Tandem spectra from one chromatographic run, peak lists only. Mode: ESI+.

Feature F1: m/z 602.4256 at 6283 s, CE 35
> 20 %: 345.2864, 486.4382, 540.5784, 544.3566, 555.4929, 566.4213, 570.4900, 584.4036
5–20 %: 502.5218, 558.4211

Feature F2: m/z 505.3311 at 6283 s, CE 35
> 20 %: 296.3237, 444.3698, 446.3805, 488.4013
5–20 %: 268.2969, 282.3365, 356.2710, 405.9964, 445.3246, 448.4079

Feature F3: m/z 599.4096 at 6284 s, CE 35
> 20 %: 543.4424, 557.4455, 583.4433
5–20 %: 220.9676, 333.2391, 395.2488, 501.5287, 513.5768, 527.5337, 571.7180

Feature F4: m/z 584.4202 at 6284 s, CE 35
> 20 %: 565.5195, 566.4756, 567.3395
5–20 %: 207.1112, 221.2358, 329.1913, 371.3555, 461.2462, 492.4412, 548.5176

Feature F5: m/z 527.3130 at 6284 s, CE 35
> 20 %: 393.1887
≤ 5 %: 509.1691

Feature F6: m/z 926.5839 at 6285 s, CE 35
> 20 %: 635.7101, 765.3361, 783.3656, 839.7618, 853.6801, 869.6398, 891.7279, 909.6125
5–20 %: 683.4214, 753.4835

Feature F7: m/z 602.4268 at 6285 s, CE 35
> 20 %: 514.5237, 543.0080, 544.6020, 584.4969
5–20 %: 306.9321, 310.1660, 398.1938, 540.7584, 556.5177, 558.4028

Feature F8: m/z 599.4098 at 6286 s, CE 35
> 20 %: 543.4775, 557.3295, 583.5576
5–20 %: 221.2314, 379.2225, 417.9810, 450.3152, 509.5978, 513.4551, 541.3949

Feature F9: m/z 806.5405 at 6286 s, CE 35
> 20 %: 582.1320, 602.0944, 638.1933, 673.4736, 714.5174, 746.6559, 748.6503, 774.8366, 787.8580, 788.6086

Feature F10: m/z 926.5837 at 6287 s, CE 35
> 20 %: 559.5370, 585.6982, 623.4663, 665.4304, 755.5453, 791.4020, 797.7308, 839.7499, 865.7989, 909.7886

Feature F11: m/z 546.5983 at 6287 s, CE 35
> 20 %: 296.3098
5–20 %: 297.3592
≤ 5 %: 528.5855

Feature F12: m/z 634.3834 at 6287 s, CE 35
> 20 %: 326.3110, 363.0935, 546.4438, 573.4592, 574.2776, 575.3760, 576.2834, 615.4169, 616.4450
5–20 %: 588.5801

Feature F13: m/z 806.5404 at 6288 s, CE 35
> 20 %: 632.3211, 672.5994, 720.6107, 738.8200, 746.6367, 747.5363, 748.4396, 773.4984, 787.6827, 788.6789

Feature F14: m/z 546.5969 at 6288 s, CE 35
> 20 %: 296.3067
5–20 %: 297.3477
≤ 5 %: 410.2230, 412.2911, 488.4825, 528.1737, 529.3627

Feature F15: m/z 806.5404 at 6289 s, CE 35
> 20 %: 503.4857, 633.5081, 746.9698, 747.6170, 757.7169, 789.3688
5–20 %: 533.2667, 559.4910, 669.6990, 788.3608

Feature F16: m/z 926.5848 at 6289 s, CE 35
> 20 %: 403.2337, 561.1721, 576.1921, 777.8714, 837.5934, 839.7699, 867.6045, 868.2963, 869.7634, 909.8022

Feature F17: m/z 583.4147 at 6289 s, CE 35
> 20 %: 493.4985, 567.4200, 568.3640
5–20 %: 243.0882, 339.2437, 371.2273, 453.2303, 511.3488, 527.5340, 566.7581

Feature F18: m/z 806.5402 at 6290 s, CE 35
> 20 %: 578.5906, 609.0828, 634.4725, 648.4603, 676.5115, 743.7277, 746.6235, 747.9064, 748.6549, 788.5634

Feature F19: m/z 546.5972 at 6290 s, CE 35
> 20 %: 296.2936
5–20 %: 294.3625, 297.3243
≤ 5 %: 410.3025, 411.1008, 412.1793, 489.4072, 510.9834, 528.2910, 529.1024

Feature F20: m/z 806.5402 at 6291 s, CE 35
> 20 %: 577.5563, 603.5044, 633.5537, 675.5657, 677.6722, 687.7659, 747.5905, 749.3543, 788.7003, 789.5618

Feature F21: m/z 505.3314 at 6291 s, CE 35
> 20 %: 296.3386, 447.3532, 449.3001, 489.2668
5–20 %: 255.7489, 269.1483, 271.1381, 349.2136, 357.3648, 471.2920

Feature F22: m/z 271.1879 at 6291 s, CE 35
> 20 %: 152.9947, 157.0358, 158.1851, 174.9922, 200.8317, 215.0933, 229.0945, 243.2877, 253.1813, 256.2117

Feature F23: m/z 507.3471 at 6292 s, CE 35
> 20 %: 269.0150, 296.3147, 389.3827, 405.2620, 419.2868, 447.4740, 449.2822, 471.5131, 489.3029
5–20 %: 433.3761

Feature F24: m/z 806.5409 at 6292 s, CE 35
> 20 %: 519.4628, 577.4242, 607.5618, 619.4150, 649.6960, 691.5783, 747.5301, 749.5958, 761.6926, 789.3526

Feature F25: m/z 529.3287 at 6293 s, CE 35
> 20 %: 393.1938, 395.3051
5–20 %: 394.3635
≤ 5 %: 455.2422, 511.4587

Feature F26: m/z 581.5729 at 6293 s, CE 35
> 20 %: 351.2612, 393.3332, 409.2674, 423.1003, 449.3574, 493.3199, 507.3045, 521.3152, 523.4019, 563.3968

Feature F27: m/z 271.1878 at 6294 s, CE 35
> 20 %: 153.0872, 157.9926, 189.1640, 215.1171, 225.0524, 229.1905, 253.0343, 255.1825, 256.3100
5–20 %: 242.1655

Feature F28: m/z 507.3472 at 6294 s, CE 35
> 20 %: 296.3219, 297.2798, 349.2365, 405.3968, 419.2683, 447.3321, 449.2576, 489.3487
5–20 %: 389.3022, 433.3612

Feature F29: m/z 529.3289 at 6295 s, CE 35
> 20 %: 393.2208, 395.2102
≤ 5 %: 511.4658

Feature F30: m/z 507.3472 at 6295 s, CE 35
> 20 %: 256.3225, 257.3188, 284.2376, 297.3329, 336.2791, 447.4881, 448.3599, 450.3323, 472.4622, 490.4106

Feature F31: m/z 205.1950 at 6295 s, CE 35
> 20 %: 94.9615, 109.0733, 121.0770, 135.1082, 149.0306
5–20 %: 81.0490, 107.0597, 123.0866, 163.1725
≤ 5 %: 177.1213

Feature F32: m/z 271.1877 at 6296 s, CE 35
> 20 %: 145.0114, 152.9574, 185.2367, 227.2298, 243.3021, 252.8861, 256.1741
5–20 %: 183.1353, 201.1048, 241.8538

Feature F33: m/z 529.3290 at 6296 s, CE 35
> 20 %: 393.2236, 395.2947
≤ 5 %: 511.3599

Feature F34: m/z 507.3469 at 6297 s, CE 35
> 20 %: 256.3174, 257.3022, 297.2458, 390.3973, 420.5048, 448.4104, 472.5657, 490.3014
5–20 %: 404.2000, 406.2373

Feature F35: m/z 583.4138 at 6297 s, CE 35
> 20 %: 237.0642, 353.2385, 395.2190, 399.2249, 445.4579, 495.3726, 509.1606, 523.3734, 525.3836, 565.4626

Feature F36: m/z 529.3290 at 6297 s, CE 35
> 20 %: 393.2794, 394.2656, 395.2634, 396.2696
≤ 5 %: 258.1571, 392.1577, 442.3809, 471.3586, 511.9654, 512.6185

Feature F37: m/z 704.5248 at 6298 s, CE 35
> 20 %: 447.3774, 507.5062, 616.6617, 642.6023, 644.5484, 645.9622, 646.7228, 659.9608, 685.5674, 686.5067

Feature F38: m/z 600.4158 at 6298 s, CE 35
> 20 %: 449.3381, 508.2599, 582.4145
5–20 %: 198.1696, 368.3146, 425.3941, 512.4251, 526.5253, 540.6158, 546.5076

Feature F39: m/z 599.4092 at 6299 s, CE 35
> 20 %: 507.3487, 581.3945
5–20 %: 251.1357, 369.1181, 377.2778, 441.3057, 467.3077, 539.5844, 541.6459, 567.3616

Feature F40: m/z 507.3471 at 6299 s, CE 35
> 20 %: 256.2942, 448.3705, 490.4103
5–20 %: 270.2716, 298.2669, 336.1056, 365.1893, 434.1719, 459.0264, 462.1842

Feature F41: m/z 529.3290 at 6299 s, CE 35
> 20 %: 393.2355, 394.2074, 395.2119, 396.3571
≤ 5 %: 325.1523, 400.2889, 495.0872, 502.2729, 511.6025, 512.3672

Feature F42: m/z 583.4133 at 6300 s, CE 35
> 20 %: 523.3973, 525.3464, 565.3897
5–20 %: 321.1965, 403.1772, 404.0507, 493.4770, 509.2538, 547.4875, 552.2568

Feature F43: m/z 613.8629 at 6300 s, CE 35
> 20 %: 393.2499, 557.2938

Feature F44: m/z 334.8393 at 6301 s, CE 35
> 20 %: 151.0116, 207.2102, 234.2256, 316.9410

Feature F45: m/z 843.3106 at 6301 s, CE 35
> 20 %: 289.3370, 612.1995, 825.3793

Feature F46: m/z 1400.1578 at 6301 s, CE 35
> 20 %: 1354.6234

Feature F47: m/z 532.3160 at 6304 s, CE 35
> 20 %: 163.0319, 207.1014, 251.0375, 263.1059, 294.9163, 425.0010
5–20 %: 191.0571, 350.9272, 424.1607
≤ 5 %: 235.1405

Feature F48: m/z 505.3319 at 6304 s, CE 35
> 20 %: 405.3105, 463.5379, 487.2323
5–20 %: 251.0145, 278.1903, 283.2715, 325.2845, 469.0093, 478.1823, 488.3109

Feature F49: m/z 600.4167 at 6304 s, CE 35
> 20 %: 352.2328, 508.3279, 520.2884, 582.4116
5–20 %: 221.1936, 237.1655, 554.2170, 564.2823, 581.7116, 583.2247

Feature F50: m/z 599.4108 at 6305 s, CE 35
> 20 %: 507.4632, 581.3560
5–20 %: 221.1352, 247.0617, 263.1358, 373.4392, 493.4410, 539.6320, 563.3891
≤ 5 %: 457.4523

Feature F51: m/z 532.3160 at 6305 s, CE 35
> 20 %: 162.9958, 206.9515, 208.0504, 251.0593, 252.0532, 294.8213, 425.9733
5–20 %: 262.9480, 264.0582, 424.8923

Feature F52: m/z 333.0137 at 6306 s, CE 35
> 20 %: 291.9529
5–20 %: 107.9746, 196.8715, 286.8729, 312.2995, 315.0922
≤ 5 %: 109.0571, 243.0575, 304.0905, 314.1581

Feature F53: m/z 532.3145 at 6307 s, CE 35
> 20 %: 163.0575, 207.0173, 251.1287, 263.0596, 294.8307, 424.9624
5–20 %: 191.0315, 382.6663, 490.6724, 514.0714

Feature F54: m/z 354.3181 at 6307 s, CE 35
> 20 %: 313.1326, 331.2162
5–20 %: 295.2481
≤ 5 %: 110.9921, 129.0896, 326.3935, 333.1221, 336.1223

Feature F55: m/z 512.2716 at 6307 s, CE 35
> 20 %: 203.8280, 424.0701, 453.5060, 458.7372, 466.0234, 470.8818, 484.4995, 488.7227, 493.9733, 494.9000

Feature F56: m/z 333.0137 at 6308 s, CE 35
> 20 %: 292.0142
5–20 %: 107.8987, 197.1724, 287.0771, 288.9776, 291.2683, 309.7005, 312.0187, 314.2617, 315.2032

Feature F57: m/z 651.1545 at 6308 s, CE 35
> 20 %: 271.0168, 519.1255
5–20 %: 433.0800
≤ 5 %: 313.1756, 403.0412, 475.1399, 501.1127, 565.1567, 632.9146, 633.7727

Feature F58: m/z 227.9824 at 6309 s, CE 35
> 20 %: 186.8976
5–20 %: 207.2153, 209.9212
≤ 5 %: 181.0561, 181.9632, 183.8217, 199.2298, 200.0841, 209.1217, 216.1701

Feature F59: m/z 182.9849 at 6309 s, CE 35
> 20 %: 141.8798
≤ 5 %: 138.9176, 165.0243

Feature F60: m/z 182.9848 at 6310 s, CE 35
> 20 %: 141.9620
≤ 5 %: 138.8837, 159.7305, 165.0065

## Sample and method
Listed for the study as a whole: Petroselinum crispum, blank sample
Mass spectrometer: LTQ-FT (Thermo Fisher Scientific)
This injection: treatment: greenhouse grown; organism: Petroselinum crispum; cultivar: Paramount; tissue: shoot
Study: LC-MS analysis of parsley
Accession: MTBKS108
